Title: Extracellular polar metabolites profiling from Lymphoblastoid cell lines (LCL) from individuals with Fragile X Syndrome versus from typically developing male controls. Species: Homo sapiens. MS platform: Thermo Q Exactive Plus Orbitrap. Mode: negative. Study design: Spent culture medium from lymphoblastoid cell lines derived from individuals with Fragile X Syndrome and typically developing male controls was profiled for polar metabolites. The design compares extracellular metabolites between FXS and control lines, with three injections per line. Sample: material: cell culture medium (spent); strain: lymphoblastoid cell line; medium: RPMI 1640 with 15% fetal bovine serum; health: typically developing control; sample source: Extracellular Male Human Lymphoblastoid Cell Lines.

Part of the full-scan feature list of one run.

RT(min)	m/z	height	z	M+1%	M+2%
3.29	134.054	6.8e4	-	-	-
3.29	178.072	6.7e4	-	-	-
3.29	122.054	6.6e4	-	-	-
3.29	76.987	6.4e4	-	-	-
3.29	73.015	6.1e4	-	-	-
3.29	96.044	5.9e4	-	-	-
3.29	168.040	5.6e4	-	-	-
3.29	217.084	5.6e4	-	-	-
3.29	188.082	5.5e4	-	-	-
3.29	168.077	5.5e4	-	-	-
3.29	224.057	5.5e4	-	-	-
3.29	194.056	5.2e4	-	-	-
3.29	137.054	5.1e4	-	-	-
3.29	72.992	5.1e4	-	-	-
3.29	234.099	4.9e4	-	-	-
3.29	139.061	4.9e4	-	-	-
3.29	131.060	4.8e4	-	-	-
3.29	257.079	4.7e4	-	-	-
3.29	215.104	4.6e4	-	-	-
3.29	112.003	4.6e4	-	-	-
3.29	99.055	4.6e4	-	-	-
3.31	198.513	9.4e4	-	-	-
3.34	115.919	4.8e4	-	-	-
3.39	117.019	1.5e5	-	-	-
3.39	174.022	1.1e5	-	-	-
3.39	142.050	4.9e4	-	-	-
3.41	117.054	3.2e5	-	-	-
3.41	106.043	5.8e4	-	-	-
3.44	328.151	1.1e5	1	20	-
3.48	117.020	1.4e5	-	-	-
3.51	144.065	1.2e5	-	-	-
3.51	107.060	4.7e4	-	-	-
3.51	131.060	4.7e4	-	-	-
3.53	267.091	1.1e5	-	-	-
3.53	139.075	7.2e4	-	-	-
3.56	167.978	5.3e4	-	-	-
3.58	117.020	1.2e5	-	-	-
3.58	189.067	1.0e5	-	-	-
3.58	184.069	6.6e4	-	-	-
3.58	124.059	5.1e4	-	-	-
3.58	116.070	4.9e4	-	-	-
3.60	153.066	5.8e4	-	-	-
3.63	80.010	5.0e4	-	-	-
3.68	117.019	2.4e5	-	-	-
3.68	179.057	1.3e5	-	-	-
3.68	94.040	1.1e5	-	-	-
3.68	118.003	1.1e5	-	-	-
3.68	137.046	1.0e5	-	-	-
3.68	97.003	9.5e4	-	-	-
3.68	172.051	9.3e4	-	-	-
3.68	227.997	9.1e4	-	-	-
3.68	212.057	9.1e4	-	-	-
3.68	167.057	8.6e4	-	-	-
3.68	93.044	8.3e4	-	-	-
3.68	146.046	8.3e4	-	-	-
3.68	217.073	7.6e4	-	-	-
3.68	214.109	7.2e4	-	-	-
3.68	151.070	6.7e4	-	-	-
3.68	109.003	6.3e4	-	-	-
3.68	135.038	6.2e4	-	-	-
3.68	125.071	6.1e4	-	-	-
3.68	121.003	6.0e4	-	-	-
3.68	217.084	5.9e4	-	-	-
3.68	149.071	5.7e4	-	-	-
3.68	148.070	5.7e4	-	-	-
3.68	195.067	5.5e4	-	-	-
3.68	170.071	5.4e4	-	-	-
3.68	152.082	5.3e4	-	-	-
3.68	155.045	5.2e4	-	-	-
3.68	139.061	5.1e4	-	-	-
3.68	179.093	5.0e4	-	-	-
3.68	235.073	4.8e4	-	-	-
3.68	72.008	4.7e4	-	-	-
3.68	120.032	4.6e4	-	-	-
3.68	234.099	4.6e4	-	-	-
3.70	219.088	6.4e4	-	-	-
3.70	189.089	6.2e4	-	-	-
3.70	197.057	5.7e4	-	-	-
3.70	141.029	5.6e4	-	-	-
3.70	123.066	5.6e4	-	-	-
3.70	188.082	5.1e4	-	-	-
3.70	207.088	5.1e4	-	-	-
3.70	181.051	5.0e4	-	-	-
3.70	192.077	4.7e4	-	-	-
3.75	194.045	2.7e5	-	-	-
3.75	178.046	5.8e4	-	-	-
3.75	133.991	5.4e4	-	-	-
3.75	193.061	5.3e4	-	-	-
3.75	122.966	5.2e4	-	-	-
3.75	255.992	6.3e4	-	-	-
3.77	87.044	2.4e5	-	-	-
3.80	117.020	1.7e5	-	-	-
3.82	177.022	4.5e5	-	-	-
3.82	345.126	2.4e5	1	24	-
3.82	138.055	1.3e5	-	-	-
3.82	344.130	6.2e4	-	-	-
3.85	212.002	1.1e5	-	-	-
3.85	227.067	8.2e4	-	-	-
3.85	122.060	5.1e4	-	-	-
3.87	166.050	1.9e5	-	-	-
